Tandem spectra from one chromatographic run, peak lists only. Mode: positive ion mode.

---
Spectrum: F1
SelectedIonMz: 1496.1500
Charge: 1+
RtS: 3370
peakList:
- [124.9997, 10]
- [184.0731, 100]
- [185.0767, 13]

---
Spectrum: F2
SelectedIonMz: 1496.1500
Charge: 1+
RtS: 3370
peakList:
- [734.7772, 80]
- [735.7319, 93]
- [736.7140, 20]
- [748.7924, 11]
- [749.7682, 13]
- [760.7952, 83]
- [761.7240, 100]
- [762.6995, 23]
- [774.7638, 11]
- [775.7303, 15]
- [918.8118, 6]
- [944.8311, 6]
- [1436.3093, 8]
- [1437.3101, 4]

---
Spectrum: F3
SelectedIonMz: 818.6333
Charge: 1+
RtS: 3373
peakList:
- [631.7526, 9]
- [632.7318, 25]
- [633.7018, 98]
- [760.7264, 100]

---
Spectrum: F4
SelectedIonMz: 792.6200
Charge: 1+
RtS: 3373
peakList:
- [184.0710, 17]
- [264.2760, 7]
- [605.7269, 13]
- [606.6866, 16]
- [607.6826, 100]
- [612.7197, 15]
- [630.7751, 5]
- [651.6547, 22]
- [774.7800, 6]

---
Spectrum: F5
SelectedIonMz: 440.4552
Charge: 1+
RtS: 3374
peakList:
- [111.0060, 12]
- [128.1241, 16]
- [150.9567, 11]
- [251.2160, 8]
- [293.0971, 10]
- [340.3946, 9]
- [353.1838, 11]
- [361.3883, 10]
- [368.7685, 10]
- [379.3842, 11]
- [384.8449, 13]
- [397.3338, 10]
- [398.7046, 16]
- [423.5175, 100]

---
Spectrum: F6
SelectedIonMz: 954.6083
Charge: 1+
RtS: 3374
peakList:
- [184.0727, 31]
- [194.1174, 7]
- [252.2678, 9]
- [264.2678, 100]
- [282.2770, 11]
- [368.1244, 6]
- [430.1242, 4]
- [614.6207, 8]

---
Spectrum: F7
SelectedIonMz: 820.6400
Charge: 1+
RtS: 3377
peakList:
- [184.1957, 9]
- [633.6572, 17]
- [635.1481, 6]
- [635.7900, 12]
- [637.7321, 17]
- [679.7372, 4]
- [735.7889, 5]
- [761.6841, 100]
- [762.8088, 40]
- [782.7855, 4]
- [791.7494, 4]
- [802.8218, 19]

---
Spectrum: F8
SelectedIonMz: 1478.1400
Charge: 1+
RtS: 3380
peakList:
- [716.7147, 8]
- [717.7324, 12]
- [718.7141, 100]
- [732.7396, 10]
- [744.7232, 4]
- [760.7301, 81]
- [761.7468, 13]
- [774.7299, 14]
- [943.7704, 10]
- [1419.3844, 6]

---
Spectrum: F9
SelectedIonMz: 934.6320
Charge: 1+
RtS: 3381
peakList:
- [281.3169, 48]
- [282.3018, 40]
- [283.3205, 38]
- [309.3553, 69]
- [310.3511, 69]
- [311.2874, 41]
- [658.0497, 30]
- [760.7593, 53]
- [762.9102, 47]
- [782.7589, 32]
- [874.7667, 94]
- [904.7982, 45]
- [916.6997, 100]
- [917.8143, 48]

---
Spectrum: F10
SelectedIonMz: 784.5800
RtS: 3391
peakList:
- [184.1375, 13]
- [600.7163, 16]
- [601.6971, 5]
- [724.5961, 100]
- [725.5178, 30]

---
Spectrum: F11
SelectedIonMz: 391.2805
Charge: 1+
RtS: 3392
peakList:
- [95.0854, 4]
- [292.2993, 34]
- [293.3026, 100]
- [391.2782, 26]

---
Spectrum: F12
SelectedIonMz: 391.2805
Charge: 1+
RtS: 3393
peakList:
- [113.1043, 30]
- [149.0238, 100]
- [166.9859, 16]
- [261.1608, 15]
- [279.1505, 88]
- [292.3283, 23]
- [293.3565, 11]
- [373.3924, 5]

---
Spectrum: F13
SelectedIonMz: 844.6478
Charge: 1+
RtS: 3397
peakList:
- [184.0798, 8]
- [562.0350, 5]
- [588.3265, 5]
- [603.6781, 11]
- [657.7928, 21]
- [658.7437, 13]
- [659.7786, 100]
- [723.6544, 5]
- [767.5826, 6]
- [782.6587, 4]
- [784.7312, 20]
- [785.7498, 9]
- [786.7565, 98]
- [826.8092, 48]

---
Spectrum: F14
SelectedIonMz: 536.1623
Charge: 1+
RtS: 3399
peakList:
- [149.0448, 46]
- [167.0553, 20]
- [221.0842, 11]
- [223.0634, 10]
- [239.0948, 7]
- [281.0508, 51]
- [299.0613, 100]
- [341.0173, 7]
- [344.9762, 22]
- [359.0281, 16]
- [415.0362, 46]

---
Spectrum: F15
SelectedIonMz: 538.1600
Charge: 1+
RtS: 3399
peakList:
- [149.0446, 76]
- [151.0413, 20]
- [167.0552, 33]
- [223.0650, 12]
- [281.0507, 48]
- [282.0510, 20]
- [283.0477, 49]
- [299.0610, 86]
- [300.0618, 41]
- [301.0583, 100]
- [344.9756, 13]
- [346.9733, 28]
- [361.0252, 24]
- [417.0335, 79]

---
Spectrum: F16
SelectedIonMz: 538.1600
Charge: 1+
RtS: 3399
peakList:
- [281.0976, 11]
- [282.0949, 6]
- [283.0750, 14]
- [504.2011, 5]
- [505.2118, 42]
- [520.3333, 17]
- [521.2106, 100]
- [521.8732, 5]

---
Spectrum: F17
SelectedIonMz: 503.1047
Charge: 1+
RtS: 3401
peakList:
- [149.0446, 100]
- [167.0551, 44]
- [221.0839, 19]
- [239.0946, 12]
- [281.0505, 46]
- [299.0611, 88]
- [326.9646, 5]
- [341.0168, 9]
- [344.9758, 55]
- [359.0277, 20]
- [415.0357, 27]

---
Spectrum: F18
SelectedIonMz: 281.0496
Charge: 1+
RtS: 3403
peakList:
- [109.1463, 8]
- [123.1354, 9]
- [180.2036, 86]
- [181.1993, 62]
- [196.1896, 16]
- [205.1194, 35]
- [206.1752, 33]
- [207.1877, 97]
- [209.2508, 9]
- [217.1928, 10]
- [221.2827, 14]
- [246.1184, 12]
- [263.3323, 100]
- [264.7607, 36]

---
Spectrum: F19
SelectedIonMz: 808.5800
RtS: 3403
peakList:
- [146.9817, 100]
- [184.0732, 6]
- [265.2524, 6]
- [467.2533, 8]
- [603.5349, 40]
- [625.5167, 55]
- [749.5085, 9]

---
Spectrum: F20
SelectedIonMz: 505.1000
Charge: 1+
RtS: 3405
peakList:
- [149.0445, 100]
- [151.0412, 23]
- [167.0550, 43]
- [221.0836, 12]
- [281.0503, 22]
- [282.0511, 11]
- [283.0476, 24]
- [299.0613, 47]
- [300.0618, 20]
- [301.0580, 60]
- [344.9756, 18]
- [346.9732, 49]
- [361.0265, 18]
- [417.0335, 51]

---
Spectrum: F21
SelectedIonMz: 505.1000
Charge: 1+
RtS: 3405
peakList:
- [221.1740, 14]
- [223.1377, 12]
- [281.1036, 80]
- [282.0684, 37]
- [283.1060, 100]
- [301.1047, 5]
- [341.2019, 6]
- [342.0987, 7]
- [343.1078, 20]
- [415.1028, 8]
- [416.1885, 9]
- [417.1286, 55]
- [445.3887, 4]

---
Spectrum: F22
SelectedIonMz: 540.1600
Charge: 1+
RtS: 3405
peakList:
- [149.0445, 55]
- [151.0412, 37]
- [167.0550, 23]
- [283.0475, 52]
- [284.0478, 17]
- [285.0452, 17]
- [299.0604, 26]
- [300.0617, 25]
- [301.0580, 100]
- [302.0589, 35]
- [303.0554, 39]
- [346.9728, 18]
- [417.0333, 21]
- [419.0316, 60]

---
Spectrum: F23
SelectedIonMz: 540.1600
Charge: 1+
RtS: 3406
peakList:
- [283.0930, 12]
- [284.0813, 5]
- [285.0972, 5]
- [506.3954, 5]
- [507.2210, 40]
- [522.2505, 10]
- [523.2307, 100]

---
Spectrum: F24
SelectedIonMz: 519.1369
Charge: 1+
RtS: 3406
peakList:
- [149.0446, 66]
- [167.0551, 27]
- [221.0829, 11]
- [223.0641, 7]
- [225.0431, 10]
- [239.0927, 6]
- [281.0504, 65]
- [283.0294, 5]
- [299.0609, 100]
- [341.0159, 5]
- [344.9754, 45]
- [359.0257, 12]

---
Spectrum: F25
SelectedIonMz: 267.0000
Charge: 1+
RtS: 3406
peakList:
- [93.9725, 70]
- [155.9791, 60]
- [210.1853, 78]
- [217.1572, 74]
- [248.9820, 100]
- [250.9864, 68]
- [263.3156, 66]

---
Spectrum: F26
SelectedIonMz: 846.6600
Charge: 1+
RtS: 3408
peakList:
- [184.1268, 59]
- [504.4981, 16]
- [562.3516, 21]
- [564.3680, 25]
- [661.6984, 71]
- [760.8259, 19]
- [761.8312, 67]
- [786.6707, 34]
- [787.9108, 34]
- [788.7068, 89]
- [808.6815, 16]
- [809.9879, 10]
- [828.8080, 100]
- [829.9385, 10]

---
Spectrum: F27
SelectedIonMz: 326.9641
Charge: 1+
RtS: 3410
peakList:
- [98.9841, 1]
- [153.0699, 1]
- [233.0352, 1]
- [243.2801, 1]
- [247.9208, 1]
- [251.0476, 1]
- [296.9165, 1]
- [311.9400, 4]
- [312.9424, 1]
- [326.9637, 100]

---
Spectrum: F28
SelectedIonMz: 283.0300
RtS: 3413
peakList:
- [106.1179, 17]
- [119.0575, 21]
- [120.9307, 18]
- [232.9249, 20]
- [250.9876, 18]
- [256.1794, 19]
- [266.0203, 89]
- [267.0165, 100]
- [267.9966, 27]

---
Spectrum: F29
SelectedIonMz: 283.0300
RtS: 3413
peakList:
- [151.0110, 6]
- [165.1454, 5]
- [195.1755, 6]
- [199.2045, 4]
- [205.2338, 7]
- [210.0742, 12]
- [213.2369, 8]
- [218.9809, 5]
- [221.2191, 6]
- [237.2571, 4]
- [247.3103, 19]
- [249.2533, 7]
- [265.2505, 100]
- [267.0987, 8]

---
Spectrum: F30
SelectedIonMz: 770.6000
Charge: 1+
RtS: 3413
peakList:
- [184.0776, 100]
- [627.6731, 7]
- [628.7349, 23]
- [629.6610, 84]

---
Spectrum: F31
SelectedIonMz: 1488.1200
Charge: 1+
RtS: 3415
peakList:
- [603.6179, 16]
- [627.6686, 15]
- [628.7142, 33]
- [744.8553, 13]
- [768.7292, 14]
- [769.9321, 18]
- [770.8037, 18]
- [786.8677, 31]
- [787.8234, 100]
- [788.8678, 39]
- [884.8289, 27]
- [885.8556, 27]
- [910.7645, 47]
- [911.8337, 44]

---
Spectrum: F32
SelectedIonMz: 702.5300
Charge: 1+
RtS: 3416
peakList:
- [311.2529, 7]
- [312.2653, 8]
- [337.3083, 19]
- [338.2982, 30]
- [339.2965, 18]
- [364.3252, 75]
- [365.3038, 100]
- [366.3097, 56]
- [390.3178, 28]
- [391.3258, 51]
- [392.2982, 31]
- [561.6352, 20]
- [683.5892, 17]
- [684.6381, 56]

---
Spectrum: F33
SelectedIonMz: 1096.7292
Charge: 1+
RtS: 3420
peakList:
- [574.6948, 5]
- [592.6396, 29]
- [610.7700, 6]
- [916.8577, 18]
- [934.8805, 5]
- [1078.8312, 100]

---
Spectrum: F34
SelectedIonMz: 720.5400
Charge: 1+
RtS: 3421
peakList:
- [184.0482, 38]
- [185.0216, 6]
- [577.6555, 12]
- [578.6539, 38]
- [579.6544, 100]

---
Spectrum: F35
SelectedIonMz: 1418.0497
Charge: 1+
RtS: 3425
peakList:
- [337.3064, 4]
- [364.2491, 12]
- [577.5869, 100]
- [700.6262, 43]
- [717.5847, 4]
- [718.6306, 64]
- [940.9591, 15]

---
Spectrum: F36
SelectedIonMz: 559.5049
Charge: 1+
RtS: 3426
peakList:
- [135.0601, 5]
- [149.1722, 5]
- [165.1565, 4]
- [245.2473, 6]
- [261.3282, 13]
- [277.3003, 6]
- [279.2670, 100]
- [287.2710, 4]
- [305.2265, 20]
- [467.6733, 7]
- [501.4602, 6]
- [523.6214, 10]
- [541.5585, 89]
- [542.5695, 23]

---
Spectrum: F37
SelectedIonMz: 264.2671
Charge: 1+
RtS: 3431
peakList:
- [82.1068, 7]
- [132.1366, 100]
- [133.1709, 78]
- [247.1100, 30]

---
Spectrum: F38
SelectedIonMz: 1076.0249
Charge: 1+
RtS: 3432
peakList:
- [476.5530, 11]
- [498.4496, 100]
- [499.4870, 85]
- [500.7053, 11]
- [720.8740, 19]
- [762.8557, 27]
- [806.8125, 45]
- [914.4523, 15]
- [981.9425, 15]
- [1015.6635, 17]
- [1034.2288, 16]
- [1040.1219, 11]
- [1058.3754, 19]
- [1059.2041, 29]

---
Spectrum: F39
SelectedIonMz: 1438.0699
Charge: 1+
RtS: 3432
peakList:
- [577.6193, 72]
- [578.6243, 100]
- [579.6193, 51]
- [718.6899, 39]
- [719.6698, 60]
- [720.6327, 37]

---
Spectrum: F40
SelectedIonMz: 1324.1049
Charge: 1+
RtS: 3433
peakList:
- [539.4587, 15]
- [662.7332, 12]
- [708.7444, 15]
- [786.8375, 100]
- [974.1393, 28]
- [1012.8940, 25]
- [1023.0015, 18]
- [1027.2029, 15]
- [1031.3003, 23]
- [1032.0114, 37]
- [1032.9952, 60]
- [1042.2405, 23]
- [1205.4154, 15]
- [1288.2714, 23]

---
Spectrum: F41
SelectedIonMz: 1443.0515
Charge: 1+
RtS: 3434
peakList:
- [337.2854, 5]
- [390.3222, 20]
- [577.6389, 100]
- [578.6555, 8]
- [585.6068, 5]
- [603.6127, 5]
- [718.5897, 56]
- [719.7063, 5]
- [725.7668, 7]
- [726.6801, 61]
- [966.8970, 17]

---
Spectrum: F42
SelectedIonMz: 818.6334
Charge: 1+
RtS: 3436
peakList:
- [184.0955, 16]
- [631.7806, 12]
- [632.6802, 16]
- [633.7150, 100]
- [677.7769, 13]
- [759.7444, 7]
- [760.8074, 11]
- [800.7277, 31]

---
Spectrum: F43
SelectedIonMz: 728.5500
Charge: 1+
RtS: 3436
peakList:
- [95.0856, 8]
- [105.9285, 4]
- [184.0728, 11]
- [264.9836, 5]
- [293.3032, 6]
- [294.3062, 6]
- [337.2725, 73]
- [338.2762, 100]
- [339.2792, 61]
- [391.2794, 13]
- [392.2812, 12]
- [563.1965, 4]
- [572.6179, 4]
- [602.1928, 5]

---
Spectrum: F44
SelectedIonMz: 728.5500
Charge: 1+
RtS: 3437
peakList:
- [337.2897, 17]
- [338.3052, 24]
- [339.2934, 10]
- [388.3772, 5]
- [389.3685, 5]
- [390.3301, 75]
- [391.3261, 100]
- [392.3042, 39]
- [709.6837, 26]
- [710.6558, 27]

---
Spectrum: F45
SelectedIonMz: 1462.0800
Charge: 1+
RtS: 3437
peakList:
- [577.6727, 68]
- [603.6807, 100]
- [718.6701, 42]
- [744.6202, 66]

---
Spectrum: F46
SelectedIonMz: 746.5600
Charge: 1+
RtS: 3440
peakList:
- [184.0738, 12]
- [603.6809, 8]
- [604.7457, 14]
- [605.6625, 100]

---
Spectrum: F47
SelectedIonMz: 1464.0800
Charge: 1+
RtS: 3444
peakList:
- [577.6310, 44]
- [578.6360, 66]
- [579.6791, 27]
- [603.6647, 57]
- [604.6432, 100]
- [605.6390, 44]
- [717.9746, 4]
- [718.7101, 25]
- [719.6718, 36]
- [720.6600, 17]
- [744.1025, 7]
- [744.7385, 30]
- [745.6742, 59]
- [746.6534, 33]

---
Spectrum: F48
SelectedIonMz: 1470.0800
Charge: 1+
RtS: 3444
peakList:
- [337.2990, 5]
- [390.3433, 16]
- [585.7169, 5]
- [603.6309, 100]
- [604.6354, 5]
- [726.7039, 48]
- [744.6004, 68]
- [752.7106, 4]
- [992.9415, 11]

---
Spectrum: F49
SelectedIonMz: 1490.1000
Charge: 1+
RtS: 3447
peakList:
- [603.6381, 67]
- [604.6315, 100]
- [605.6152, 51]
- [744.5877, 40]
- [745.6571, 62]
- [746.6606, 34]

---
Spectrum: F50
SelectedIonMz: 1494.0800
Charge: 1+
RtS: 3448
peakList:
- [361.3632, 7]
- [390.3524, 24]
- [603.6710, 100]
- [627.6710, 14]
- [726.8505, 6]
- [732.8237, 6]
- [734.7704, 8]
- [744.6877, 58]
- [750.0378, 6]
- [750.7188, 70]
- [760.7576, 9]
- [768.7257, 15]
- [993.1331, 11]

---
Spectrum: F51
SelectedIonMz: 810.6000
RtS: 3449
peakList:
- [184.0648, 100]
- [626.6394, 9]
- [627.6484, 14]
- [749.7800, 5]
- [750.6627, 52]
- [751.6696, 83]

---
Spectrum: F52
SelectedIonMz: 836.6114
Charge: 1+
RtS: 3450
peakList:
- [183.9811, 100]
- [651.6263, 7]
- [652.6455, 13]
- [653.6565, 14]
- [775.8315, 5]
- [776.6664, 56]
- [777.6586, 71]

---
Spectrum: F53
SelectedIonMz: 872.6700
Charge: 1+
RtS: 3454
peakList:
- [561.8683, 6]
- [627.6367, 7]
- [687.7458, 79]
- [688.6810, 8]
- [783.4287, 6]
- [786.8146, 11]
- [787.7404, 100]
- [796.6909, 9]
- [812.7172, 14]
- [813.6998, 13]
- [814.8744, 48]
- [836.8082, 10]
- [854.9714, 33]
- [855.8354, 12]

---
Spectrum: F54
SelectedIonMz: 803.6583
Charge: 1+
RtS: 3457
peakList:
- [184.0330, 100]
- [604.7189, 8]
- [744.8425, 10]
- [745.6672, 62]
- [785.7811, 11]

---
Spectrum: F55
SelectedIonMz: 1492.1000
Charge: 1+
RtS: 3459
peakList:
- [603.6711, 43]
- [604.6843, 95]
- [605.7610, 100]
- [606.6613, 56]
- [607.6719, 17]
- [718.8354, 13]
- [732.8070, 5]
- [744.7091, 20]
- [745.7529, 59]
- [746.6923, 63]
- [747.6741, 46]
- [748.6929, 26]
- [766.7904, 14]
- [774.7525, 25]

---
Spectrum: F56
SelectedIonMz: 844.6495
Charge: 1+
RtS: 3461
peakList:
- [104.1066, 10]
- [176.8856, 5]
- [184.0730, 100]
- [209.8583, 4]
- [281.2450, 15]
- [309.2786, 17]
- [311.0646, 5]
- [373.3800, 5]
- [500.8679, 5]
- [596.8446, 5]
- [603.5020, 12]
- [604.5273, 5]
- [605.5086, 8]
- [659.5785, 8]

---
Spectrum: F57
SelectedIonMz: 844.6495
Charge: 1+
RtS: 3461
peakList:
- [657.7470, 14]
- [658.9277, 21]
- [659.7737, 100]
- [786.8298, 38]
- [826.8027, 9]

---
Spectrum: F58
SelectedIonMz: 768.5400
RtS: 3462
peakList:
- [184.1100, 24]
- [626.9197, 9]
- [627.6778, 100]
- [724.6779, 12]
- [725.6514, 5]

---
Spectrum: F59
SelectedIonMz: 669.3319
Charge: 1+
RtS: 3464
peakList:
- [277.3266, 8]
- [295.3419, 90]
- [340.0665, 31]
- [652.2574, 100]

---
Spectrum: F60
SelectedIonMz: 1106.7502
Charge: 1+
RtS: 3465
peakList:
- [601.9419, 16]
- [618.4773, 35]
- [620.7317, 16]
- [741.9811, 63]
- [821.9900, 17]
- [850.7412, 16]
- [941.8260, 42]
- [943.2292, 51]
- [943.9374, 76]
- [944.9497, 100]
- [959.8650, 42]
- [1019.7839, 49]
- [1047.7260, 15]
- [1088.1710, 84]

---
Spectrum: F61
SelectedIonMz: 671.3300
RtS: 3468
peakList:
- [295.3155, 66]
- [340.1314, 7]
- [341.1042, 8]
- [342.0884, 24]
- [652.3174, 5]
- [653.5808, 32]
- [654.4026, 100]

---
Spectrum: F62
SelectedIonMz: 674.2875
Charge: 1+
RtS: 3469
peakList:
- [311.2614, 21]
- [364.2828, 100]
- [390.3716, 4]
- [655.9841, 5]
- [656.7033, 28]
- [657.6293, 4]

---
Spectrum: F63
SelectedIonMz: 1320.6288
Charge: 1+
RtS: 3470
peakList:
- [670.5350, 11]
- [770.0083, 13]
- [838.5682, 11]
- [917.7311, 13]
- [935.6985, 9]
- [1011.3746, 20]
- [1029.1740, 28]
- [1029.9935, 100]
- [1117.9471, 12]
- [1135.9802, 13]
- [1181.1429, 12]
- [1199.2140, 16]
- [1245.1274, 13]
- [1302.1642, 13]

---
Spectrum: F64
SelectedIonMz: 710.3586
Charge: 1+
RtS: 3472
peakList:
- [264.2682, 10]
- [266.2837, 100]
- [267.2870, 87]
- [268.2898, 7]
- [292.2994, 12]
- [293.3026, 9]

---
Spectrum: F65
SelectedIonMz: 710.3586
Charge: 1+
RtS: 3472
peakList:
- [184.1020, 7]
- [266.2498, 100]
- [267.2677, 98]
- [293.3147, 8]
- [420.4020, 6]
- [530.7170, 10]
- [612.7377, 9]
- [650.6809, 7]
- [652.7089, 8]
- [653.6199, 8]
- [666.7975, 8]
- [667.6085, 54]
- [691.8956, 11]
- [692.8168, 22]

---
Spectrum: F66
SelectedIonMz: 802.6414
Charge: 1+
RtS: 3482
peakList:
- [184.0949, 83]
- [185.0524, 20]
- [186.1209, 7]
- [603.7083, 14]
- [617.7106, 21]
- [661.7205, 9]
- [744.6423, 100]
- [784.8273, 21]

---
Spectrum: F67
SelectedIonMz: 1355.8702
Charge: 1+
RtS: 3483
peakList:
- [720.9128, 30]
- [767.8090, 40]
- [771.7013, 31]
- [786.7322, 55]
- [810.8344, 24]
- [991.1714, 63]
- [1010.1628, 21]
- [1065.0499, 77]
- [1152.2548, 73]
- [1153.0773, 100]
- [1243.0768, 35]
- [1293.5986, 26]
- [1295.4994, 32]
- [1338.2220, 46]

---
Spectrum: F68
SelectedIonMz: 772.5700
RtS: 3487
peakList:
- [184.0881, 51]
- [185.0891, 10]
- [629.6999, 8]
- [630.7928, 17]
- [631.7053, 100]
- [632.4073, 6]

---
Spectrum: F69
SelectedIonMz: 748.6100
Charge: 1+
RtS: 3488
peakList:
- [184.0731, 100]
- [185.0767, 24]
- [186.0775, 10]

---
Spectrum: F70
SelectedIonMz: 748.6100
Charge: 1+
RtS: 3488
peakList:
- [184.0745, 100]
- [185.0547, 27]
- [186.0745, 9]
- [386.3676, 4]
- [607.6448, 7]
- [625.6373, 4]
- [705.6238, 59]

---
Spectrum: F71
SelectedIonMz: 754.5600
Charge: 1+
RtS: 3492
peakList:
- [363.3683, 19]
- [364.3749, 33]
- [365.3543, 21]
- [390.3756, 66]
- [391.3586, 100]
- [392.3506, 54]
- [613.7571, 5]
- [695.6329, 4]
- [735.7347, 6]
- [736.7052, 37]

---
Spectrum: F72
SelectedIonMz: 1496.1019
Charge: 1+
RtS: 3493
peakList:
- [363.3759, 9]
- [390.2945, 26]
- [603.6356, 100]
- [611.6794, 11]
- [629.6790, 48]
- [726.6388, 16]
- [744.7738, 57]
- [746.7916, 9]
- [747.7866, 22]
- [748.8287, 25]
- [749.8507, 13]
- [752.7036, 77]
- [770.5945, 41]
- [993.0698, 18]

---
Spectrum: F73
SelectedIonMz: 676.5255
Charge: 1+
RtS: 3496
peakList:
- [313.3433, 23]
- [364.3015, 100]
- [365.0074, 5]
- [658.6190, 14]

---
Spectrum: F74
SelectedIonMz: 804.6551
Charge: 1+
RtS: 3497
peakList:
- [184.0312, 8]
- [605.7867, 4]
- [606.6744, 22]
- [620.6691, 47]
- [664.6195, 100]
- [665.5839, 4]
- [745.7429, 7]
- [746.7474, 11]
- [747.6638, 12]
- [762.7164, 16]
- [787.7729, 16]
- [788.8726, 6]

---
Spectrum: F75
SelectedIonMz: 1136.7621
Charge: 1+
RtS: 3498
peakList:
- [483.5204, 13]
- [576.4433, 14]
- [597.5316, 14]
- [628.8172, 12]
- [650.5387, 21]
- [764.5593, 37]
- [794.7051, 12]
- [932.7610, 20]
- [973.8340, 14]
- [974.9453, 30]
- [1023.4921, 17]
- [1050.3452, 12]
- [1100.9910, 13]
- [1119.0966, 100]

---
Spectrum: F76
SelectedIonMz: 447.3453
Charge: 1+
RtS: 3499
peakList:
- [99.1124, 16]
- [141.1056, 64]
- [149.0436, 6]
- [289.1259, 100]
- [307.2420, 31]
- [429.3604, 10]
- [431.1946, 9]

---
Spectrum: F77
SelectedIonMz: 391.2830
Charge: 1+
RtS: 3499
peakList:
- [109.1008, 4]
- [149.0229, 19]
- [292.2993, 17]
- [293.3025, 85]
- [391.2787, 100]

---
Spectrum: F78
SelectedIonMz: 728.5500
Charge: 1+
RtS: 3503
peakList:
- [363.4457, 20]
- [364.3511, 100]
- [365.2954, 75]
- [366.2893, 10]
- [709.6447, 32]
- [710.6530, 10]

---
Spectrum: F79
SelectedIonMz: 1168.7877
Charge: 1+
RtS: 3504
peakList:
- [302.0828, 9]
- [606.6562, 15]
- [682.8436, 100]
- [684.9197, 8]
- [724.8755, 12]
- [760.8569, 9]
- [790.8677, 8]
- [809.0640, 14]
- [827.0765, 11]
- [844.9552, 49]
- [952.9652, 5]
- [1007.0767, 59]
- [1111.2354, 30]
- [1151.1045, 32]

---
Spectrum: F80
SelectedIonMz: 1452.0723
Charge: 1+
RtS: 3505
peakList:
- [363.4081, 10]
- [364.3269, 29]
- [585.6825, 15]
- [708.6227, 6]
- [726.6160, 100]
- [948.9333, 22]

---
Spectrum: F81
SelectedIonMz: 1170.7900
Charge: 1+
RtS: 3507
peakList:
- [301.2480, 20]
- [666.9778, 24]
- [682.4409, 22]
- [683.8823, 64]
- [684.9043, 58]
- [809.8677, 12]
- [844.9062, 17]
- [845.8522, 25]
- [846.8766, 72]
- [1007.9081, 25]
- [1008.9580, 100]
- [1135.0079, 17]
- [1152.4182, 12]
- [1153.1846, 70]

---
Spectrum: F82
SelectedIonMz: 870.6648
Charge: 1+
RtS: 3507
peakList:
- [184.0729, 100]
- [307.2621, 51]
- [308.0053, 9]
- [309.2780, 78]
- [687.5981, 5]

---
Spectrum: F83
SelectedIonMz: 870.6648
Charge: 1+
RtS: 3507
peakList:
- [184.0912, 15]
- [309.3338, 90]
- [464.4681, 26]
- [490.5059, 8]
- [676.6669, 15]
- [684.6702, 13]
- [685.7279, 100]
- [687.7981, 7]
- [810.7356, 36]
- [811.7428, 30]
- [812.7373, 40]
- [852.1666, 9]
- [852.9197, 36]
- [853.8160, 11]

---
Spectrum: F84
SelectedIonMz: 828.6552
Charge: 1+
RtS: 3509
peakList:
- [183.9910, 23]
- [629.6827, 13]
- [643.6511, 91]
- [687.8251, 9]
- [741.5853, 7]
- [769.9209, 14]
- [770.6835, 100]
- [810.8022, 21]
- [811.6873, 4]

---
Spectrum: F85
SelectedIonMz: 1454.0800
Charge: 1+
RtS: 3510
peakList:
- [363.3111, 11]
- [364.2841, 53]
- [365.3168, 22]
- [585.6550, 9]
- [586.7535, 14]
- [587.7072, 5]
- [709.7531, 7]
- [726.7125, 64]
- [727.6826, 100]
- [728.6632, 54]
- [752.6868, 11]
- [949.0464, 8]
- [949.9635, 22]
- [951.0035, 22]

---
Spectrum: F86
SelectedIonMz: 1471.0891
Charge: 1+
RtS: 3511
peakList:
- [364.3966, 12]
- [603.6650, 33]
- [604.6787, 43]
- [605.6812, 29]
- [629.6992, 100]
- [702.7070, 16]
- [726.6856, 18]
- [727.6825, 26]
- [728.7455, 15]
- [744.6793, 19]
- [745.7049, 32]
- [746.7914, 31]
- [770.7002, 83]
- [969.0084, 7]

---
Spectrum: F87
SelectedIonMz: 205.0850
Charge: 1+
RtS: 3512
peakList:
- [137.1731, 5]
- [145.1159, 7]
- [146.1465, 5]
- [149.0413, 100]
- [163.2002, 18]
- [164.1032, 48]
- [177.1317, 7]
- [187.1756, 26]
- [188.2135, 9]
- [188.9724, 6]

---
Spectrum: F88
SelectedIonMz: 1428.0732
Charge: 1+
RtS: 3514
peakList:
- [339.3628, 6]
- [363.3576, 13]
- [364.3625, 36]
- [390.2926, 7]
- [561.6728, 9]
- [585.7599, 11]
- [702.6479, 57]
- [725.7843, 7]
- [726.6865, 100]
- [925.0796, 19]
- [949.0426, 15]

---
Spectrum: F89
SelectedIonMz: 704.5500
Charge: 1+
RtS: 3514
peakList:
- [313.3342, 7]
- [314.3238, 9]
- [315.2940, 5]
- [339.3626, 21]
- [340.3462, 33]
- [341.4162, 18]
- [364.3357, 77]
- [365.3568, 100]
- [366.3390, 51]
- [390.3274, 30]
- [391.3558, 47]
- [392.3825, 26]
- [685.7450, 24]
- [686.6681, 49]

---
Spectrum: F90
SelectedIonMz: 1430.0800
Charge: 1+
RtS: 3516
peakList:
- [364.2818, 55]
- [365.3071, 27]
- [562.7150, 12]
- [587.7522, 11]
- [702.6240, 36]
- [703.7349, 43]
- [704.6639, 36]
- [726.6614, 48]
- [727.6285, 100]
- [728.7195, 55]
- [926.0210, 15]
- [926.9218, 21]
- [950.1031, 12]
- [950.9858, 13]

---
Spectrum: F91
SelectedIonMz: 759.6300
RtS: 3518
peakList:
- [184.0439, 100]
- [618.6572, 35]
- [741.7546, 20]

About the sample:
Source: Homo sapiens
MS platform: LTQ Orbitrap Velos
Treatment: icMERS-CoV infection
Material: primary human airway epithelial cells
Method: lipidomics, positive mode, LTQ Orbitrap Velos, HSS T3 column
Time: 0 h
Extract: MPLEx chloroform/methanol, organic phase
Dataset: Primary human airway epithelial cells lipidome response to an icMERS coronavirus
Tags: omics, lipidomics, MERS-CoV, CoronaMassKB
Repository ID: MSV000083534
